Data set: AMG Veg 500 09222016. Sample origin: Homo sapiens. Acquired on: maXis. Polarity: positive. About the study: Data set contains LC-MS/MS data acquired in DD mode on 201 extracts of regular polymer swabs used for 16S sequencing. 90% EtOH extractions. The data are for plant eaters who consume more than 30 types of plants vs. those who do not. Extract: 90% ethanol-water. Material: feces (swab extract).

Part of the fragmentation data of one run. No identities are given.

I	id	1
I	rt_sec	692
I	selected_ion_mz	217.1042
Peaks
217.1023,1.00
181.1612,0.12
153.9299,0.06
153.1239,0.11
151.9383,0.07
//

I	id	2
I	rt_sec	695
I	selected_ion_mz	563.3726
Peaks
563.3740,1.00
561.3513,0.05
454.2197,0.04
401.2190,0.05
349.1819,0.06
347.0224,0.04
322.9141,0.05
257.1236,0.04
247.0552,0.04
220.1161,0.06
198.9848,0.07
170.9128,0.04
148.9910,0.04
131.0697,0.04
//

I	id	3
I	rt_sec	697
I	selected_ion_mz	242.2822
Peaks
242.2851,1.00
226.9538,0.17
222.0123,0.19
205.1963,0.12
189.1241,0.11
177.9818,0.13
167.1446,0.13
164.0825,0.12
161.1206,0.09
145.0507,0.10
124.1198,0.12
114.1345,0.19
97.0993,0.10
81.0682,0.15
//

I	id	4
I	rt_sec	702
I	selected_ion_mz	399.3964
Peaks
399.4003,1.00
391.9756,0.18
357.1453,0.14
356.0730,0.18
352.9009,0.14
307.2333,0.13
299.1615,0.13
221.2219,0.26
169.1568,0.14
149.1324,0.42
133.0995,0.14
121.0993,0.28
108.1033,0.20
107.0860,0.15
//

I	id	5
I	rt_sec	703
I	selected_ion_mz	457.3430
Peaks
457.3398,1.00
455.3609,0.09
455.1917,0.08
443.3540,0.08
414.1961,0.07
284.2751,0.08
282.9293,0.07
165.1391,0.08
165.0941,0.10
164.0436,0.08
135.1129,0.07
114.0531,0.09
109.1039,0.07
98.9833,0.07
//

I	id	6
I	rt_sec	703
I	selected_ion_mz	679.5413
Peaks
540.5151,0.05
539.5240,0.35
538.5195,1.00
536.4865,0.04
520.5028,0.11
490.9012,0.04
326.2998,0.11
311.2985,0.04
308.2971,0.14
284.2905,0.05
264.2692,0.05
255.2301,0.04
89.0565,0.04
83.0855,0.04
//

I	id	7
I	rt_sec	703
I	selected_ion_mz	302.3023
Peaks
302.3033,1.00
300.2836,0.07
283.2867,0.08
265.2526,0.08
226.8908,0.12
205.1945,0.08
191.1792,0.15
155.1049,0.09
137.1367,0.11
128.0625,0.09
123.1169,0.10
119.0895,0.10
88.0742,0.06
79.0504,0.13
//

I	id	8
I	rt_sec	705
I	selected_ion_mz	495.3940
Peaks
436.6909,0.03
435.3576,0.03
267.1691,0.12
223.0893,0.02
189.1220,0.03
184.0689,0.04
126.0986,0.03
116.9950,0.11
115.0410,0.02
112.0858,0.03
98.9828,1.00
94.8604,0.03
86.0946,0.04
//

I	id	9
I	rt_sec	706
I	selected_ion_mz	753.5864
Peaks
753.5854,1.00
676.5511,0.01
578.5236,0.02
577.5170,0.02
494.4915,0.01
331.8250,0.02
312.2941,0.01
309.2760,0.01
256.2322,0.01
255.2137,0.02
228.2038,0.02
184.0722,0.04
155.0974,0.01
121.0647,0.01
//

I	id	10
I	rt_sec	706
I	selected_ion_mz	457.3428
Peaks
457.3446,1.00
391.7335,0.05
331.8150,0.05
302.0648,0.05
289.1451,0.04
284.0854,0.07
245.1866,0.05
225.1596,0.04
155.0140,0.09
133.0995,0.07
133.0777,0.04
123.1213,0.07
121.0657,0.05
87.0448,0.06
//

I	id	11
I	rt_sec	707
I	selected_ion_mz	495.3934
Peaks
493.4259,0.03
435.2663,0.04
284.2707,0.02
268.1748,0.04
267.1738,0.08
227.1962,0.02
184.0729,0.13
179.0347,0.02
175.1443,0.02
154.1243,0.02
116.9940,0.20
98.9831,1.00
//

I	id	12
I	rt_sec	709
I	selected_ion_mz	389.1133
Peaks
387.2268,0.33
387.2021,0.35
355.0759,0.24
299.0668,0.68
283.0281,0.20
267.0028,0.25
227.0363,0.24
226.0429,0.20
225.0409,1.00
224.0646,0.33
223.0643,0.94
167.0567,0.48
149.0198,0.21
101.0586,0.20
//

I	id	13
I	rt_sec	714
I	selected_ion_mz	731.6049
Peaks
729.5967,0.06
312.2963,0.19
311.2948,1.00
306.2774,0.06
284.2720,0.15
283.2625,0.29
256.2357,0.05
255.2334,0.39
228.2040,0.16
227.2003,0.96
184.0733,0.17
125.0021,0.06
98.9828,0.09
81.0676,0.09
//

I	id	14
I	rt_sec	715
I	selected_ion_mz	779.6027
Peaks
779.6023,1.00
777.6667,0.04
777.5167,0.03
776.6537,0.05
693.9872,0.03
605.5413,0.03
522.5143,0.04
311.2946,0.05
310.2835,0.04
256.2389,0.05
255.2362,0.03
184.0789,0.06
166.0849,0.03
87.0450,0.04
//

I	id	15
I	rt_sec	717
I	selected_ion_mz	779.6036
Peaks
779.5978,1.00
777.5982,0.02
777.5180,0.06
776.6745,0.04
693.9790,0.02
571.3803,0.02
523.5086,0.02
522.5254,0.04
429.9491,0.02
408.3425,0.03
339.2833,0.03
296.1673,0.02
157.1436,0.02
105.0436,0.02
//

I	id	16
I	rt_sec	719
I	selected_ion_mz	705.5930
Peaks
705.6012,0.37
703.4823,0.04
685.5058,0.03
437.2012,0.03
415.8814,0.04
339.1958,0.04
310.3052,0.03
282.2789,0.09
245.9727,0.04
185.0790,0.03
184.0744,1.00
171.0774,0.03
125.0004,0.11
119.0860,0.04
//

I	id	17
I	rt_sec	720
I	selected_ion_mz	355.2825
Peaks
355.2810,1.00
304.7243,0.12
287.1336,0.08
240.2315,0.09
233.7587,0.08
224.1756,0.08
199.1124,0.08
176.1152,0.09
152.1480,0.10
133.9589,0.09
131.9731,0.11
121.0659,0.08
113.9613,0.09
81.0732,0.10
//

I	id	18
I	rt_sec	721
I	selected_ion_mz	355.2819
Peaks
355.2819,1.00
353.2013,0.11
333.8271,0.09
331.8151,0.09
321.2545,0.09
253.0540,0.11
152.1036,0.09
133.0281,0.10
121.1011,0.17
121.0623,0.10
115.9637,0.09
89.0537,0.08
85.0619,0.10
81.0693,0.13
//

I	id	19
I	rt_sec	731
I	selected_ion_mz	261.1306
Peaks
261.1321,1.00
242.8539,0.15
219.1878,0.11
208.8786,0.10
147.0829,0.11
139.9407,0.10
//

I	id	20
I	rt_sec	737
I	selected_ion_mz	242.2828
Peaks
242.2858,1.00
235.8746,0.02
231.9015,0.12
228.8640,0.02
201.0122,0.04
177.1257,0.05
175.1371,0.05
99.1157,0.04
85.0974,0.09
//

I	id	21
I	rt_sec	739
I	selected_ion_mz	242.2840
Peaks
242.2856,1.00
236.8860,0.05
231.9065,0.07
224.1696,0.08
213.8703,0.07
207.1699,0.07
172.1041,0.06
161.1171,0.07
128.9469,0.05
122.0263,0.07
120.0649,0.09
113.9636,0.06
//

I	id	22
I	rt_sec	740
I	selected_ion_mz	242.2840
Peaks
242.2859,1.00
237.8780,0.08
236.8773,0.07
218.9167,0.10
218.8628,0.11
193.9032,0.09
151.9794,0.11
148.9742,0.12
96.9342,0.10
//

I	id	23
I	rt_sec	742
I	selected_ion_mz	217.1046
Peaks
217.1068,1.00
157.0264,0.06
151.9390,0.40
117.9685,0.08
92.9011,0.08
//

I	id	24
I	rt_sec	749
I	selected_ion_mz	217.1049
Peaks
217.1048,1.00
199.8962,0.19
178.0954,0.16
174.9549,0.26
169.9466,0.11
162.1253,0.09
151.9409,0.46
146.9755,0.14
116.9683,0.13
110.9057,0.09
96.0917,0.08
95.0473,0.13
//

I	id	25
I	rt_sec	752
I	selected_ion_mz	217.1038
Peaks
217.1049,1.00
194.0981,0.10
171.9463,0.29
151.9392,0.55
146.9769,0.17
133.9297,0.27
119.0969,0.14
118.9693,0.30
118.8874,0.11
116.9699,0.21
115.9676,0.17
113.9671,0.40
94.8970,0.22
92.9024,0.13
//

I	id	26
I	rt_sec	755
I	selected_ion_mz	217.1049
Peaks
217.1043,1.00
212.0043,0.09
207.0447,0.15
204.0133,0.07
190.9207,0.11
187.9881,0.05
153.9371,0.08
151.9410,0.45
146.9766,0.11
135.9287,0.07
133.9283,0.22
110.9077,0.07
100.9635,0.14
//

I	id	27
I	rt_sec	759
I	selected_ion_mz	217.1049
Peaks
217.1040,1.00
210.9221,0.05
200.2022,0.06
191.1244,0.06
184.0137,0.11
180.9598,0.06
174.8778,0.06
173.0829,0.11
157.9229,0.09
151.9335,0.08
133.9281,0.14
93.0678,0.10
90.9463,0.07
//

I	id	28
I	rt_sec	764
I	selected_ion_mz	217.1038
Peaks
203.0033,0.83
192.9583,0.63
190.0659,0.70
159.9765,0.98
153.0984,0.90
152.9881,0.63
151.9329,0.88
146.9679,0.33
132.9551,0.90
131.0848,1.00
113.9652,0.75
92.9010,0.28
89.9620,0.85
//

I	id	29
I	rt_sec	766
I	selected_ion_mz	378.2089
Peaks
356.1980,0.38
355.1904,1.00
335.1705,0.55
334.1583,0.17
333.2968,0.22
332.8689,0.19
325.8715,0.24
313.1489,0.19
253.0452,0.16
240.8533,0.18
215.0567,0.21
180.9967,0.22
162.9231,0.16
130.9787,0.21
//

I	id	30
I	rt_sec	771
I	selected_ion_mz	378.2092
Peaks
356.1973,0.34
355.1922,1.00
353.1718,0.20
337.1810,0.14
336.1665,0.18
335.1649,0.73
334.1633,0.18
332.8661,0.46
322.8155,0.15
227.1999,0.30
224.0566,0.15
198.0305,0.15
187.0044,0.15
81.0677,0.15
//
